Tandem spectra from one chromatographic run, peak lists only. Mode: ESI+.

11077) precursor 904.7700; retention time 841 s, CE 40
98.9840:13
158.9605:34
176.9711:100
218.9277:2
358.8842:7
376.8915:34
394.8902:19
412.9012:3
552.8462:94

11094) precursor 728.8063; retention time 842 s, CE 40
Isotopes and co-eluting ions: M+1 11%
98.9839:15
158.9605:41
176.9711:95
218.9273:4
278.9032:5
304.3014:4
358.8867:8
376.8924:50
394.8932:24
552.8469:100

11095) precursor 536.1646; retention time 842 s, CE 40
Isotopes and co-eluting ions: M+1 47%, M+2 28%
73.0467:37
91.0575:25
149.0449:27
167.0554:35
201.9714:41
229.2768:17
283.0294:17
299.0617:100
344.9757:24
359.9249:38

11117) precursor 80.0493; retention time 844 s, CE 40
53.0387:2
80.0493:100

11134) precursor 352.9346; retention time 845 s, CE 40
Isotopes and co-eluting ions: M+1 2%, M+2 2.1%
98.9839:16
158.9604:50
176.9709:100

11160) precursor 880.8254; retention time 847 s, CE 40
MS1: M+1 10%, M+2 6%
98.9840:6
158.9604:19
176.9711:100
352.9346:48

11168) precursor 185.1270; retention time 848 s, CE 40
64.0501:44
75.0754:100
77.0911:4
120.0944:7
122.0842:48
138.1052:19
167.1036:17
167.1176:3
185.1270:95

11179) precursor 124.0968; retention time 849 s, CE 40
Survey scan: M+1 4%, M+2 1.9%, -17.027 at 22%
55.9870:10
66.0337:12
83.0603:100
107.0603:39

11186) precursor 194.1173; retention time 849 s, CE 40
72.0807:4
98.9840:11
123.0102:2
158.9605:32
176.9710:100

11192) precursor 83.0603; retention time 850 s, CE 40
55.0544:45
57.9098:5
83.0603:100

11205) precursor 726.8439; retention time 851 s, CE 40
180.9415:4
198.9530:97
234.9622:6
276.9277:12
294.9376:8
296.9170:5
356.8933:29
374.9052:100
392.9142:67
550.8676:26

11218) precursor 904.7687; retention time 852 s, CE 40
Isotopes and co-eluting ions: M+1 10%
98.9839:11
158.9604:26
176.9710:80
218.9277:3
358.8844:5
376.8919:27
394.8907:18
412.9018:3
552.8459:100

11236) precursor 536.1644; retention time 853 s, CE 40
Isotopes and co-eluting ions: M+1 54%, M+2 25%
73.0468:29
91.0574:18
149.0446:21
167.0553:44
201.9706:30
299.0613:100
304.2795:17
344.9762:17
359.9230:44
415.0360:17

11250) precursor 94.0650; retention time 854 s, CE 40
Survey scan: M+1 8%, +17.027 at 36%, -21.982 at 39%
71.0291:1
94.0649:100

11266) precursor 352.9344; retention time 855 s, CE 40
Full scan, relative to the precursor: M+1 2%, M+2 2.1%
98.9839:13
158.9604:46
176.9709:100

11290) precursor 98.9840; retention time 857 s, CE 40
71.0490:2
82.0286:3
98.9840:100

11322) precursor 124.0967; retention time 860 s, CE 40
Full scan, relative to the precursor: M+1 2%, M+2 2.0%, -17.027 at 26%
54.9779:14
83.0602:100
96.0443:15
107.0603:32

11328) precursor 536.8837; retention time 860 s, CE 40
142.9906:9
158.9607:11
167.0549:8
202.9674:100
220.9777:20
299.0607:13
300.0618:16
342.9070:13
360.9205:87
536.8842:8

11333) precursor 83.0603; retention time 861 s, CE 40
50.3054:6
54.2018:5
55.0543:37
83.0602:100

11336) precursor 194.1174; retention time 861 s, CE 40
72.0808:6
98.9840:15
158.9605:51
176.9710:100

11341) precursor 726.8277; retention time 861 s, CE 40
198.9530:84
234.9618:6
276.9274:10
278.9061:5
294.9363:3
296.9146:3
356.8934:32
374.9057:100
392.9144:64
550.8685:26

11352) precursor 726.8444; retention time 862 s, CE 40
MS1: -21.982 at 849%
198.9531:89
216.9524:4
234.9617:6
276.9286:7
278.9054:6
294.9379:6
356.8936:35
374.9054:100
392.9143:68
550.8681:26

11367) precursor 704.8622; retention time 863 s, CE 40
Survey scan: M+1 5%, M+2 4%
98.9840:9
158.9606:27
176.9710:100
352.9346:39

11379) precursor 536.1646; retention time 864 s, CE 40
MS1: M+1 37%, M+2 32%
73.0466:29
91.0574:23
149.0450:22
167.0557:32
201.9711:37
299.0612:100
344.9763:19
359.9248:45
415.0374:21
503.1071:20

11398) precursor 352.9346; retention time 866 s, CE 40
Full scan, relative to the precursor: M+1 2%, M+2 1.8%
98.9841:15
158.9606:48
176.9711:100

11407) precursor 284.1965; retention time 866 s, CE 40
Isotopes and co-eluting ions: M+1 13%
109.0283:55
239.1398:100
258.8180:48

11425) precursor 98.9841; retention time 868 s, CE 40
71.0489:2
80.9734:1
81.0700:2
82.0285:3
98.9840:100

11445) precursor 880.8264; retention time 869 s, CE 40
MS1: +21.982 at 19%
98.9842:8
158.9606:22
176.9711:100
352.9347:54

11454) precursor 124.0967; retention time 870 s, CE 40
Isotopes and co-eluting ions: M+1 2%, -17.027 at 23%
82.0732:14
83.0603:100
89.0594:14
107.0605:18

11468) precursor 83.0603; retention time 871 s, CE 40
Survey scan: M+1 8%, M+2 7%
51.7872:6
55.0543:48
67.3565:6
78.3542:7
83.0602:100

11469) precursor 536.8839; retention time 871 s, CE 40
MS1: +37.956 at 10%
91.0571:6
142.9905:9
158.9602:10
202.9673:100
220.9778:21
299.0615:9
300.0620:14
342.9114:14
360.9204:77
536.8842:6

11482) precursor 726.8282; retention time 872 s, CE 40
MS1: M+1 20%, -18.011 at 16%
198.9529:84
234.9604:6
276.9277:6
294.9392:6
296.9175:4
304.2768:4
356.8939:28
374.9052:100
392.9143:64
550.8668:18

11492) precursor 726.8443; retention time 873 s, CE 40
198.9531:92
276.9288:10
278.9095:5
294.9397:6
338.8836:5
356.8937:30
374.9059:100
392.9143:67
392.9697:4
550.8671:22

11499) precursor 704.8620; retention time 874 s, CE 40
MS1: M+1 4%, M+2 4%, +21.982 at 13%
98.9839:9
158.9605:26
176.9710:100
352.9345:40

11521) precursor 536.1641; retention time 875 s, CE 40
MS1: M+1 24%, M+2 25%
73.0466:33
91.0572:20
149.0446:20
167.0557:34
201.9708:41
299.0612:100
304.2947:25
344.9752:19
359.9246:50
360.9206:19

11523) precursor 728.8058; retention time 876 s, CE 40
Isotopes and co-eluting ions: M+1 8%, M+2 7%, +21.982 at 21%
98.9841:15
158.9604:44
176.9710:95
218.9271:4
236.9380:3
340.8722:3
358.8847:10
376.8920:54
394.8922:23
552.8480:100

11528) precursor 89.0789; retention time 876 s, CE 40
61.0479:7
71.0683:17
72.0443:77
72.0807:8
89.0788:100

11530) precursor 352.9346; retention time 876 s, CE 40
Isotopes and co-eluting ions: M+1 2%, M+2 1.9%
98.9840:15
158.9604:49
176.9710:100

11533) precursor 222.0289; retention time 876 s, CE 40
58.0654:67
91.0542:74
119.0488:100
135.0441:58
163.0399:65
178.1228:85

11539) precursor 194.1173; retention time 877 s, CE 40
72.0807:8
98.9840:17
123.0107:2
158.9605:54
176.9710:100

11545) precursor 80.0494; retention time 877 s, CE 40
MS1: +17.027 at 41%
80.0493:100

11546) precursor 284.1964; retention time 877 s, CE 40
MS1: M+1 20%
172.2072:40
191.1082:39
229.2586:95
229.2838:92
239.1371:100
249.9043:55

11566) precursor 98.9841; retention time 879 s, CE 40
71.0492:2
80.9735:2
81.0695:2
82.0284:3
82.0650:3
98.9840:100

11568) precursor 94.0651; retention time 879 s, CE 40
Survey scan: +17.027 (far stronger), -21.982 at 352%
53.8361:1
65.6107:1
80.5355:1
88.1159:1
94.0650:100

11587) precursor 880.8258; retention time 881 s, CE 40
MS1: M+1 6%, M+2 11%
98.9840:7
158.9604:23
176.9710:100
352.9346:48

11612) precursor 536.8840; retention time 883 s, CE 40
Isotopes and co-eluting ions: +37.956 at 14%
73.0469:8
142.9909:11
158.9610:15
202.9672:97
220.9783:19
299.0613:12
300.0627:18
342.9101:13
360.9199:100
536.8845:7

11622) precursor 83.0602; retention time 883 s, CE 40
51.7074:5
55.0543:47
57.4647:5
73.7644:6
83.0601:100

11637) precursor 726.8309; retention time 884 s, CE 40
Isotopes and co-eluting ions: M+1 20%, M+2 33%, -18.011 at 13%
88.0921:4
198.9531:82
234.9626:6
276.9272:13
278.9089:4
294.9405:5
356.8942:32
374.9059:100
392.9149:66
550.8679:26

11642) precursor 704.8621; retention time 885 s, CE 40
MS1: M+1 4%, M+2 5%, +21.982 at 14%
98.9839:9
158.9603:26
176.9710:100
352.9347:38

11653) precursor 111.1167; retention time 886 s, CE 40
55.0543:7
69.0698:19
70.0650:100
96.0680:3

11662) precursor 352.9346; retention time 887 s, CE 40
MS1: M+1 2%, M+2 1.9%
98.9839:17
158.9604:61
176.9710:100
227.9839:4

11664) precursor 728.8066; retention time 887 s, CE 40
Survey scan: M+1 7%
98.9839:14
158.9604:36
176.9709:95
218.9265:4
340.8746:3
358.8816:7
376.8922:42
394.8912:21
412.9058:3
552.8472:100

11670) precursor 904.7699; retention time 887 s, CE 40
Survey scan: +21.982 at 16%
98.9839:10
158.9604:29
176.9709:93
298.8925:2
340.8706:2
358.8803:7
376.8917:34
394.8906:21
412.9022:3
552.8467:100

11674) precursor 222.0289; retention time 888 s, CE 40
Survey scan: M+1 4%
58.0656:90
91.0542:72
119.0487:100
135.0438:81
163.0389:80
165.0137:38
178.1224:58

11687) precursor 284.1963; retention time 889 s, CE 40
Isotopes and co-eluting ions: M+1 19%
128.9519:27
186.8772:28
193.1337:44
239.1395:100
246.2328:32

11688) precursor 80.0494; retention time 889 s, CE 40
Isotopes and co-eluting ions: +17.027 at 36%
80.0493:100

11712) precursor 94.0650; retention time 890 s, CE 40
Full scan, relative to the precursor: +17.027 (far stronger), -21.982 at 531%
63.6500:1
71.0292:1
94.0650:100

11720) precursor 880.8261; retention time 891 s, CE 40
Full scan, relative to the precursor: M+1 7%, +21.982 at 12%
98.9839:8
158.9604:22
176.9710:100
228.9250:2
352.9344:54

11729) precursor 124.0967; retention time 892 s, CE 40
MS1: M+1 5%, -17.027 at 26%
72.0337:12
83.0601:100
97.0927:10
107.0604:25

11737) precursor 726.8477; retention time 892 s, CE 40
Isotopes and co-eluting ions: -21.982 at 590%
198.9530:89
216.9504:5
234.9612:6
276.9270:9
278.9059:4
294.9382:6
356.8940:32
374.9060:100
392.9147:68
550.8691:24

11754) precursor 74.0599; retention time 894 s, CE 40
57.0700:5
74.0599:100

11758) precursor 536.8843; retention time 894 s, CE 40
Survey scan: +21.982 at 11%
73.0466:7
91.0572:5
142.9909:10
158.9604:12
202.9673:91
220.9779:17
299.0601:10
300.0609:23
342.9101:14
360.9201:100

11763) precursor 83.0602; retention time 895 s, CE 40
55.0543:43
65.0061:5
83.0602:100

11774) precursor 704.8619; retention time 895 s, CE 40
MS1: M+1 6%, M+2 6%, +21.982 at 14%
98.9839:10
158.9605:27
176.9711:100
352.9347:39

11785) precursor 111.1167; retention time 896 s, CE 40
55.0543:4
69.0698:15
70.0650:100
96.0681:3

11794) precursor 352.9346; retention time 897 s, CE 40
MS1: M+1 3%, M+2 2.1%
98.9841:17
158.9605:54
176.9711:100
227.9874:4
304.2954:2

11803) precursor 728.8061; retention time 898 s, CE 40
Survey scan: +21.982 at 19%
98.9839:13
158.9604:34
176.9710:100
218.9268:3
236.9371:3
358.8836:11
376.8925:52
394.8911:22
412.9028:3
552.8474:97

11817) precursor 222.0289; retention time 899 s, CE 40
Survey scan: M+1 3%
52.9373:37
58.0654:96
64.0894:43
91.0545:63
96.0441:37
119.0491:83
135.0439:98
163.0384:100
178.1224:88

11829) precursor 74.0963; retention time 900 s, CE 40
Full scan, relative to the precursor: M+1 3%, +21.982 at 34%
57.0701:1
74.0963:100

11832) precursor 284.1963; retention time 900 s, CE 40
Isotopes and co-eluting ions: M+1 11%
97.9062:43
168.1763:50
193.1333:65
239.1392:100

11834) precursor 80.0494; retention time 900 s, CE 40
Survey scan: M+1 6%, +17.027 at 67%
53.0387:1
80.0493:100

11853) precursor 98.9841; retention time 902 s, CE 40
58.0654:1
71.0490:2
80.9734:2
81.0698:2
82.0286:3
82.0651:3
98.9841:100

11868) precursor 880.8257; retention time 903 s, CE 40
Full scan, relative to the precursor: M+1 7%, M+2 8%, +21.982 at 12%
98.9839:7
158.9605:20
176.9710:100
304.2982:2
352.9345:45

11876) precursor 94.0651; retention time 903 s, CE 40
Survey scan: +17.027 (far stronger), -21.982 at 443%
63.8983:1
94.0650:100

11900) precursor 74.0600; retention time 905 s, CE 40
57.0700:6
74.0600:100

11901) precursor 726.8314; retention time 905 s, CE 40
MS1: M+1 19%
180.9436:4
198.9533:85
231.8290:6
234.9617:7
276.9279:11
296.9185:5
356.8930:30
374.9059:100
392.9147:58
550.8686:21

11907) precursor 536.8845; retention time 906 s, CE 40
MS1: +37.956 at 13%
91.0574:8
158.9607:15
167.0551:8
202.9675:94
220.9776:21
299.0607:19
300.0616:17
342.9116:14
360.9204:100
536.8853:7

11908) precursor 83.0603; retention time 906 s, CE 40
55.0544:47
59.7129:5
65.2509:5
83.0603:100

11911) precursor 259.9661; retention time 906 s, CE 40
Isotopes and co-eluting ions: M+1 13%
218.9396:9
231.8407:2
236.9503:100

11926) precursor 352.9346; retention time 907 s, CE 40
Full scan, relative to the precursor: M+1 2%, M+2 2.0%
98.9841:15
158.9606:50
176.9711:100

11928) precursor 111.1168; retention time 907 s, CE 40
55.0544:5
69.0698:17
70.0651:100
96.0681:5

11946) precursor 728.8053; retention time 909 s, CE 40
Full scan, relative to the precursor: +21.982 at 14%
98.9840:14
158.9606:38
176.9711:100
218.9276:4
340.8748:4
358.8835:10
376.8929:59
394.8918:28
412.9034:3
552.8478:92

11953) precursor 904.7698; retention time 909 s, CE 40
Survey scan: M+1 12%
98.9841:11
158.9604:35
176.9711:98
218.9283:3
278.9032:4
304.2956:4
358.8792:7
376.8920:36
394.8906:23
552.8465:100

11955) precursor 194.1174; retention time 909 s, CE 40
72.0806:7
98.9840:16
123.0109:4
158.9606:56
176.9711:100

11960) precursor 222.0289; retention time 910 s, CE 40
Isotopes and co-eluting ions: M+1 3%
58.0655:70
91.0542:74
107.0496:58
119.0486:100
163.0388:88
178.1221:72

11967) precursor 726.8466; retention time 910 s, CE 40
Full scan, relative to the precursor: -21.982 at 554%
105.8654:3
180.9438:4
198.9530:97
234.9617:6
276.9280:11
296.9150:4
356.8928:33
374.9058:100
392.9144:62
550.8700:22

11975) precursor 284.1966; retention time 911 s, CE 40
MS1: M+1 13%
53.0447:51
73.0267:55
124.1096:60
125.8672:61
239.1371:100
271.0960:61

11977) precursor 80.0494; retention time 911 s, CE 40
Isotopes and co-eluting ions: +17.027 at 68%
53.0388:2
80.0493:100

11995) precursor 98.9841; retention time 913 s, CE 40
71.0489:2
80.9733:1
81.0699:1
82.0287:3
82.0651:1
98.9840:100

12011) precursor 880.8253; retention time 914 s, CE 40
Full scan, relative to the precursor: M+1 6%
98.9841:9
158.9603:21
176.9710:100
352.9348:51

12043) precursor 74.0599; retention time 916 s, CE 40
57.0699:3
74.0599:100

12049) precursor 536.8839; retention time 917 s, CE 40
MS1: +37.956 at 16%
73.0467:9
158.9608:12
167.0551:9
202.9673:83
220.9776:15
299.0626:11
300.0611:13
342.9109:16
360.9206:100
536.8810:9

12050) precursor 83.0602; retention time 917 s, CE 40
55.0544:41
67.9444:7
83.0602:100

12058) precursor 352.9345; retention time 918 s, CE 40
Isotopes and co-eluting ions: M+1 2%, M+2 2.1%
98.9840:15
158.9605:44
176.9710:100
304.2899:2

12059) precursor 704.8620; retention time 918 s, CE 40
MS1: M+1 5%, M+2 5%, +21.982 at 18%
98.9840:10
158.9604:25
176.9710:100
352.9346:39

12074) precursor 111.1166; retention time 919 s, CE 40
55.0545:3
69.0697:11
70.0650:100
96.0679:3

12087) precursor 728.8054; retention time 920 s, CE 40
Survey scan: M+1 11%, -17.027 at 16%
98.9839:14
158.9604:40
176.9710:100
218.9268:6
236.9375:4
340.8719:5
358.8845:13
376.8930:55
394.8902:23
552.8469:100

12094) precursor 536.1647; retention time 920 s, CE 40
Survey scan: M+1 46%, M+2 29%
73.0468:32
91.0572:21
149.0448:18
167.0551:32
201.9705:35
281.0505:13
283.0302:13
299.0610:100
359.9241:30
415.0367:14

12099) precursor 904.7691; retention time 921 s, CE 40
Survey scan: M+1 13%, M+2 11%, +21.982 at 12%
98.9840:9
158.9605:23
176.9711:90
236.9382:3
304.2817:2
358.8812:5
376.8921:34
394.8917:21
412.9004:3
552.8467:100

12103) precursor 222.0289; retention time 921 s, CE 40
58.0652:75
91.0539:63
118.0411:61
119.0489:100
135.0440:86
178.1222:75
200.1958:60

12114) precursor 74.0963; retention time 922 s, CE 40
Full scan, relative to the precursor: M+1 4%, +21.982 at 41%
74.0599:15
74.0963:100

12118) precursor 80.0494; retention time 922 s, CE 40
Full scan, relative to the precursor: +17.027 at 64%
51.0609:1
63.9659:1
80.0493:100

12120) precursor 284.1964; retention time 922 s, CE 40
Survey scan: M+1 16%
57.0702:41
84.9315:35
112.9776:39
164.0345:51
175.9904:38
188.8890:47
239.1369:100

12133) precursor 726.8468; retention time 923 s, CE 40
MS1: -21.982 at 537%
198.9533:85
234.9603:7
276.9268:6
294.9360:5
332.7605:4
356.8928:33
374.9058:100
392.9141:59
469.3623:3
550.8666:15

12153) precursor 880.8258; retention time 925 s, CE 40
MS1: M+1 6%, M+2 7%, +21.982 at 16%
98.9840:7
158.9606:21
176.9711:100
233.1326:2
352.9347:53

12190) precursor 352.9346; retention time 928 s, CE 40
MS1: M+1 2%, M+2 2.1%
98.9839:15
158.9606:47
176.9710:100
304.3001:2

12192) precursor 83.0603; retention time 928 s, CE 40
55.0544:39
83.0602:100

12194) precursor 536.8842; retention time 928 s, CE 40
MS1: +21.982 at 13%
141.0116:7
158.9609:12
167.0555:9
202.9674:87
220.9777:17
299.0611:14
300.0624:16
342.9099:14
360.9205:100
536.8831:8

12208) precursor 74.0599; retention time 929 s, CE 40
54.9263:3
74.0599:100

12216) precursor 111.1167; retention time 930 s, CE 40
69.0700:15
70.0651:100
93.0699:4

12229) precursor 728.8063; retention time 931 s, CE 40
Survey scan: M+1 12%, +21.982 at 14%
98.9840:14
158.9605:40
176.9710:93
218.9288:5
340.8719:5
358.8831:11
376.8930:61
394.8917:20
412.8996:4
552.8472:100

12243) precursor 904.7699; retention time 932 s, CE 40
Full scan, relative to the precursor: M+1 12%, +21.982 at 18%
98.9839:10
158.9604:29
176.9710:98
278.9031:3
358.8797:7
376.8920:38
394.8911:21
412.9009:3
552.8467:100

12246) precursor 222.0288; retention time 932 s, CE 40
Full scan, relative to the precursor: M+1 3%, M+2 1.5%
57.0277:60
58.0652:75
91.0539:87
163.0394:100

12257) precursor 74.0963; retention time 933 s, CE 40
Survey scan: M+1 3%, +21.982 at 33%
74.0599:20
74.0963:100

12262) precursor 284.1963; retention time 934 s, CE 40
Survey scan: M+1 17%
168.9334:65
239.1389:100
246.2256:64

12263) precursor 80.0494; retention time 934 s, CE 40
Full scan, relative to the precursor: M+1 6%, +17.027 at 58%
53.0387:1
65.0014:1
80.0493:100

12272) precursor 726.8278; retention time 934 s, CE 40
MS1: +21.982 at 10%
198.9530:100
234.9620:7
276.9268:12
294.9383:5
304.2872:4
338.8834:4
356.8919:32
374.9062:94
392.9144:61
550.8684:23

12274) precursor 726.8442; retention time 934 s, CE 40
198.9529:100
234.9596:4
276.9277:5
292.8122:3
294.9353:3
338.8847:3
356.8925:29
374.9062:80
392.9139:48
550.8734:19

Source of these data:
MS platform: Thermo Q Exactive HF-X Orbitrap
Run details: method: data-dependent MS/MS, positive mode; run type: pooled QC; chromatography: HILIC; SeQuant ZIC- pHILIC (150 x 2.1mm,5um); material: Brain
Project: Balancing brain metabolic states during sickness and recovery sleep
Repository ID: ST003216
